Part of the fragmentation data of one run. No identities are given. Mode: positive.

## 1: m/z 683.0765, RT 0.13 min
Peak m/z	Intensity
624.033	11
623.027	29
622.029	100
540.002	10
527.156	4
484.853	3
477.990	5
445.902	3
424.885	3
416.971	3
413.970	3
393.970	4
373.029	3
360.970	3

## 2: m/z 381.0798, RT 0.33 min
Peak m/z	Intensity
381.078	100
245.076	20
228.056	21
210.041	16
201.014	15
189.030	12
183.026	12
164.034	16
155.024	13
136.037	13
130.083	18
130.050	15
129.003	14
88.989	14

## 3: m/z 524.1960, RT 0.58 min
Peak m/z	Intensity
214.085	2
183.084	11
182.081	80
167.060	2
166.059	13
165.054	100
149.022	2
148.046	4
147.043	10
137.079	8
136.075	69
124.045	3
123.044	17
119.050	4

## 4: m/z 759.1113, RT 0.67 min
Peak m/z	Intensity
624.039	3
623.030	14
622.027	100
558.009	1
540.006	4
428.037	2
139.093	2
138.090	21
136.062	1
122.067	5
121.065	41

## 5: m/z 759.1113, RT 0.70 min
Peak m/z	Intensity
624.032	4
623.029	15
622.028	100
558.018	1
540.008	4
477.984	1
393.970	2
163.040	2
138.091	19
123.076	1
122.068	5
121.064	32
104.055	1
103.050	2

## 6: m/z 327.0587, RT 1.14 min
Peak m/z	Intensity
293.137	11
220.911	10
166.072	14
156.081	10
154.054	13
152.057	12
137.064	16
136.061	100
115.971	13
112.052	39
111.964	10
97.030	12
95.022	10
94.044	15

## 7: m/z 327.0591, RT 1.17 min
Peak m/z	Intensity
198.971	13
186.070	13
137.062	20
136.087	10
136.062	100
129.105	11
115.040	11
113.050	14
112.078	13
112.051	56
103.073	14
97.028	14
95.023	11
94.044	12

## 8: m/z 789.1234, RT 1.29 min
Peak m/z	Intensity
624.034	3
623.030	13
622.029	100
558.015	1
540.004	3
169.107	1
168.101	24
152.079	6
151.075	59
119.048	2
91.054	1

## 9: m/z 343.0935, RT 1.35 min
Peak m/z	Intensity
249.057	15
231.040	21
176.089	12
166.086	28
140.070	13
131.049	17
130.051	18
121.994	11
121.069	15
120.080	100
116.016	20
108.045	12
100.022	23
98.063	11

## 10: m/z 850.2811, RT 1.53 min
Peak m/z	Intensity
470.151	3
429.035	3
408.268	5
306.101	5
306.076	5
286.104	4
285.098	9
284.099	58
283.957	3
153.953	3
153.060	10
152.056	100
142.031	4
109.067	4

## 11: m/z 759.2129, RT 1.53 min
Peak m/z	Intensity
622.025	41
493.133	7
489.048	7
306.093	11
285.105	14
284.096	27
183.115	8
154.120	7
153.058	9
152.056	100
136.064	11
112.046	9
110.034	7
109.054	11

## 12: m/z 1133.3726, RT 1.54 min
Peak m/z	Intensity
656.123	6
655.092	8
567.193	7
322.060	8
306.081	8
287.115	6
286.100	7
285.101	29
284.100	100
193.975	8
153.872	6
153.061	10
152.056	71
135.036	6

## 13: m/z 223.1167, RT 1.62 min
Peak m/z	Intensity
207.126	17
206.113	23
161.014	14
143.033	37
139.003	12
135.027	17
125.030	12
119.047	12
116.978	12
108.056	18
107.049	100
102.032	14
101.023	34
87.008	14

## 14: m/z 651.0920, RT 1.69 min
Peak m/z	Intensity
622.036	45
541.055	11
540.053	45
522.052	10
501.028	12
389.000	12
340.978	12
289.015	12
226.081	13
177.995	15
176.994	26
153.058	19
152.056	100
112.054	10

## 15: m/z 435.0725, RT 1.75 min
Peak m/z	Intensity
306.964	9
230.034	13
229.032	100
219.018	9
211.001	8
201.064	9
201.021	8
167.036	13
164.987	12
162.024	8
143.032	9
141.087	9
130.051	8
126.064	9

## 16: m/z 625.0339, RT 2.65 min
Peak m/z	Intensity
623.031	34
622.029	100
558.016	5
541.007	5
540.005	15
477.987	8
475.991	5
455.985	3
415.973	3
413.975	3
393.970	4
331.953	2
269.936	2
125.990	2

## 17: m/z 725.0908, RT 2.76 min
Peak m/z	Intensity
623.028	22
622.028	100
578.086	9
477.100	9
461.965	11
385.958	9
346.044	10
312.049	9
273.034	12
200.869	11
179.035	11
105.086	11
104.068	50
87.043	19

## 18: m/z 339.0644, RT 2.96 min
Peak m/z	Intensity
258.018	11
246.102	9
215.070	9
188.077	9
170.013	10
155.968	8
152.121	8
137.062	12
136.061	100
120.085	12
119.033	14
97.031	11
92.023	9
89.059	9

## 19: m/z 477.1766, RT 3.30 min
Peak m/z	Intensity
477.183	16
294.083	15
277.077	19
276.141	11
276.074	62
259.073	17
258.070	100
220.067	10
218.071	23
210.045	12
200.059	19
195.012	18
128.001	11
112.050	12

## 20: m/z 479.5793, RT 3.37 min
Peak m/z	Intensity
348.065	8
306.045	15
288.042	9
250.096	9
208.074	9
190.063	7
162.071	10
137.067	12
136.061	100
113.053	21
112.051	77
98.035	7
97.028	23
94.047	7

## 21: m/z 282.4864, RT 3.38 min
Peak m/z	Intensity
254.129	17
212.116	18
195.077	18
191.942	12
185.106	15
175.119	13
156.105	13
151.079	14
150.077	100
130.043	15
120.079	21
118.060	12
110.074	16
85.028	13

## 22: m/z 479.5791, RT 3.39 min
Peak m/z	Intensity
307.062	10
306.049	32
241.060	10
231.046	10
156.083	11
137.066	14
136.099	12
136.060	85
113.049	10
112.050	100
97.029	31
94.041	11
85.035	13
46.961	10

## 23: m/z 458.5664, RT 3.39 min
Peak m/z	Intensity
420.078	20
386.011	26
307.049	10
306.047	28
288.036	59
226.084	15
194.072	9
190.060	13
176.994	17
162.063	34
129.103	9
113.053	28
112.051	100
97.031	11

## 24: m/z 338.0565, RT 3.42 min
Peak m/z	Intensity
320.121	5
179.000	6
176.995	34
153.047	10
152.057	64
137.065	7
136.061	100
136.034	8
135.029	27
129.100	8
127.046	5
110.034	5
92.023	8
86.098	5

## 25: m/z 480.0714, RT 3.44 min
Peak m/z	Intensity
329.062	8
288.038	7
187.140	9
176.997	7
148.038	8
145.049	10
136.061	100
119.035	14
113.051	7
112.050	61
109.028	11
97.029	52
95.025	9
85.028	16

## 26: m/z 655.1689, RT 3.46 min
Peak m/z	Intensity
580.131	23
524.058	86
421.077	22
355.076	24
350.113	25
330.061	59
312.048	94
243.042	22
235.021	22
231.041	55
211.025	28
176.996	37
152.056	38
136.060	100

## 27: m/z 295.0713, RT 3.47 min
Peak m/z	Intensity
166.071	8
153.059	9
152.055	100
149.043	3
136.027	2
135.029	26
134.045	2
113.052	5
112.050	67
110.034	7
98.031	3
97.028	13
95.023	12
84.082	3

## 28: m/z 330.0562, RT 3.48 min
Peak m/z	Intensity
176.992	6
153.056	8
153.050	5
153.040	6
152.055	58
147.061	6
141.070	4
137.062	15
136.059	100
136.031	5
135.028	12
129.100	6
110.038	5
81.032	4

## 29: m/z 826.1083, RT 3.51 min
Peak m/z	Intensity
624.025	2
623.023	14
622.021	100
539.998	3
206.097	2
205.094	18
189.070	5
188.068	38
146.058	3

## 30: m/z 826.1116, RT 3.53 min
Peak m/z	Intensity
624.029	3
623.025	16
622.024	100
540.002	2
206.099	3
205.095	18
189.072	5
188.070	38
159.091	1
146.058	4

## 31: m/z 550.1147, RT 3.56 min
Peak m/z	Intensity
309.032	10
227.065	50
206.095	10
205.096	25
188.070	100
178.085	11
148.042	16
146.058	32
136.084	11
129.098	13
120.044	15
113.035	20
112.049	50
97.028	57

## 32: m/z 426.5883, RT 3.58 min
Peak m/z	Intensity
407.756	21
268.176	25
237.134	24
205.096	36
188.069	58
166.059	20
164.124	20
155.092	27
129.100	35
112.087	26
112.051	74
111.074	19
110.072	100
93.046	25

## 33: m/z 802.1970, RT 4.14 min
Peak m/z	Intensity
640.198	8
639.190	17
335.075	41
332.082	15
331.080	74
317.062	35
308.090	38
306.072	8
233.057	9
209.043	27
179.048	32
168.036	8
167.033	100
162.021	8

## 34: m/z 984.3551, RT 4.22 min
Peak m/z	Intensity
984.351	33
448.198	15
339.107	41
325.112	10
322.149	50
317.063	15
304.140	10
195.061	11
178.057	23
177.054	88
161.102	11
160.096	100
143.091	14
142.086	45

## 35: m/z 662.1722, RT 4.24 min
Peak m/z	Intensity
660.170	15
585.138	11
393.074	7
274.102	7
265.035	5
264.032	26
236.037	8
211.071	21
207.010	6
199.071	12
195.010	17
194.027	5
146.063	7
145.061	100

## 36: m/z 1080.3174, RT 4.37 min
Peak m/z	Intensity
748.148	1
747.144	4
552.125	1
551.626	2
551.122	5
377.083	6
374.074	5
356.104	7
355.101	31
164.042	12
163.038	100
145.028	1
135.043	1

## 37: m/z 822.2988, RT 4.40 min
Peak m/z	Intensity
804.278	23
636.284	23
566.494	17
534.172	19
349.091	30
331.077	18
223.057	21
211.087	22
207.073	20
203.096	17
178.056	19
177.054	100
163.039	66
160.098	72

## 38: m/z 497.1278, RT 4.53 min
Peak m/z	Intensity
315.047	13
269.162	9
200.070	9
168.037	10
167.033	100
165.094	7
163.040	11
158.098	18
156.077	10
136.073	10
129.101	11
120.079	13
110.069	18
84.081	11

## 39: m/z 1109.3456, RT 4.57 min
Peak m/z	Intensity
947.268	4
946.268	9
945.268	23
784.214	8
783.212	24
639.176	4
491.115	9
348.079	18
347.076	100
330.069	13
329.065	59
293.102	16
167.034	6
147.044	8

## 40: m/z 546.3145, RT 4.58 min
Peak m/z	Intensity
330.069	18
329.065	100
299.139	12
293.101	10
226.155	10
213.085	10
201.123	20
183.113	17
173.129	20
163.072	9
147.044	63
136.074	22
129.101	37
119.046	8

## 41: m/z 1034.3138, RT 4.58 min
Peak m/z	Intensity
1018.295	15
1017.286	25
857.239	5
856.236	11
855.232	17
725.189	7
564.143	10
563.139	33
403.088	8
402.091	24
401.086	100
383.076	5
293.101	16
147.043	13

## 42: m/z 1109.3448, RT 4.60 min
Peak m/z	Intensity
946.268	9
945.266	24
784.216	12
783.208	17
621.159	6
491.115	6
348.079	17
347.076	100
330.066	11
329.065	66
317.065	16
293.101	19
167.034	10
147.044	8

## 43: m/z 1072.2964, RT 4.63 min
Peak m/z	Intensity
460.131	8
459.128	29
420.094	11
335.076	22
329.082	10
317.064	9
294.104	16
293.101	72
275.090	20
258.042	22
213.087	11
168.037	9
167.034	100
147.044	72

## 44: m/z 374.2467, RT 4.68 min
Peak m/z	Intensity
347.216	56
304.177	35
294.701	19
287.151	25
276.182	44
259.155	100
244.143	17
217.132	24
172.111	20
157.108	31
129.102	60
120.079	32
112.085	40
84.083	24

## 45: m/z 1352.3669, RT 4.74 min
Peak m/z	Intensity
935.269	16
934.265	46
933.262	69
772.215	16
771.212	27
641.164	6
480.122	8
479.116	35
429.081	7
318.070	17
317.064	100
308.088	10
303.041	6
293.104	14

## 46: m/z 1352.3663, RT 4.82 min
Peak m/z	Intensity
936.278	2
935.270	14
934.269	38
933.265	73
773.215	4
772.213	23
771.210	38
481.120	3
480.122	11
479.116	36
319.072	3
318.068	17
317.065	100
293.103	2

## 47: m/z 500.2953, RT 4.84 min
Peak m/z	Intensity
323.112	28
303.050	39
301.115	20
260.199	11
228.134	26
211.107	10
200.140	12
187.069	16
178.057	15
177.053	100
147.114	11
145.026	15
129.102	14
117.102	10

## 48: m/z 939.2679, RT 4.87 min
Peak m/z	Intensity
322.063	23
321.061	100
319.069	11
318.069	19
317.065	24
304.053	8
303.049	61
294.105	20
293.101	71
195.028	59
153.017	33
148.047	10
147.044	92
127.039	15

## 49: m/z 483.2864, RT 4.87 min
Peak m/z	Intensity
456.314	14
328.223	69
296.123	14
227.159	15
226.153	68
222.113	34
197.128	61
189.085	20
177.054	29
171.076	19
169.133	100
129.102	59
126.053	16
102.055	19

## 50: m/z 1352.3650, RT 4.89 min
Peak m/z	Intensity
934.274	27
933.266	76
771.212	40
641.170	31
591.129	18
480.120	30
479.117	64
429.077	35
318.067	37
317.064	100
308.090	68
293.102	23
179.051	19
147.044	26

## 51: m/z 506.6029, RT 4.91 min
Peak m/z	Intensity
455.224	27
358.172	64
341.145	42
326.171	27
244.128	20
226.118	23
207.112	25
187.108	26
183.148	21
147.077	29
130.049	36
129.102	100
120.080	47
84.082	26

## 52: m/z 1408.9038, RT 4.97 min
Peak m/z	Intensity
936.276	3
935.271	10
934.269	28
933.266	59
774.222	1
773.217	4
772.216	14
771.211	35
481.124	2
480.120	9
479.118	29
319.070	3
318.069	19
317.066	100

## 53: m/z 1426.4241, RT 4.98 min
Peak m/z	Intensity
973.255	5
936.275	4
935.272	14
934.267	44
933.265	76
773.221	5
772.217	23
771.210	43
480.123	12
479.117	38
335.077	5
318.068	23
317.065	100
293.104	4

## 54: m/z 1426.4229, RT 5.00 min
Peak m/z	Intensity
973.257	5
963.274	5
936.271	5
935.270	15
934.270	45
933.266	81
773.215	5
772.214	21
771.213	45
480.120	9
479.117	42
335.075	6
318.070	23
317.065	100

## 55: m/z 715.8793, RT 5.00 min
Peak m/z	Intensity
356.195	48
328.162	25
317.069	34
314.141	30
311.176	33
299.167	27
243.112	34
226.079	24
219.101	22
215.161	25
185.127	44
172.072	69
157.133	100
144.072	25

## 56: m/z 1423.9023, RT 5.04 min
Peak m/z	Intensity
963.271	10
935.268	10
934.263	19
933.262	45
772.211	13
771.210	30
480.120	12
479.116	32
335.074	40
318.067	17
317.064	100
293.100	22
209.044	11
147.043	10

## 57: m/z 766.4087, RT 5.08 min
Peak m/z	Intensity
766.409	100
693.377	9
502.295	9
358.175	18
341.147	13
326.171	14
246.145	15
244.129	10
228.133	9
226.119	9
200.139	10
147.076	22
129.103	39
84.081	15

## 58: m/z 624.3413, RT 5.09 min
Peak m/z	Intensity
622.029	100
558.016	4
541.010	2
540.006	16
477.988	6
475.992	6
455.987	4
415.974	3
413.977	3
393.972	3
351.962	3
331.952	3
289.942	1
136.075	2

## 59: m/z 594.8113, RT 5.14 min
Peak m/z	Intensity
594.808	61
540.268	37
539.256	61
487.252	45
486.759	50
486.257	100
425.220	48
376.186	41
351.087	56
208.105	37
183.148	53
129.102	51
120.079	80
84.085	38

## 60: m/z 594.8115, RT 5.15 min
Peak m/z	Intensity
543.297	60
539.259	73
486.755	83
486.258	98
450.264	54
321.152	54
317.066	75
263.149	48
226.120	95
209.089	60
183.147	70
169.097	72
129.100	71
120.079	100

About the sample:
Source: Solanum tuberosum
MS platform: maXis Impact
Run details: flesh color: Purple; treatment: Microwaved; material: potato tuber; strain: All Blue; method: C18 reversed-phase, positive polarity, maXis Impact
Study: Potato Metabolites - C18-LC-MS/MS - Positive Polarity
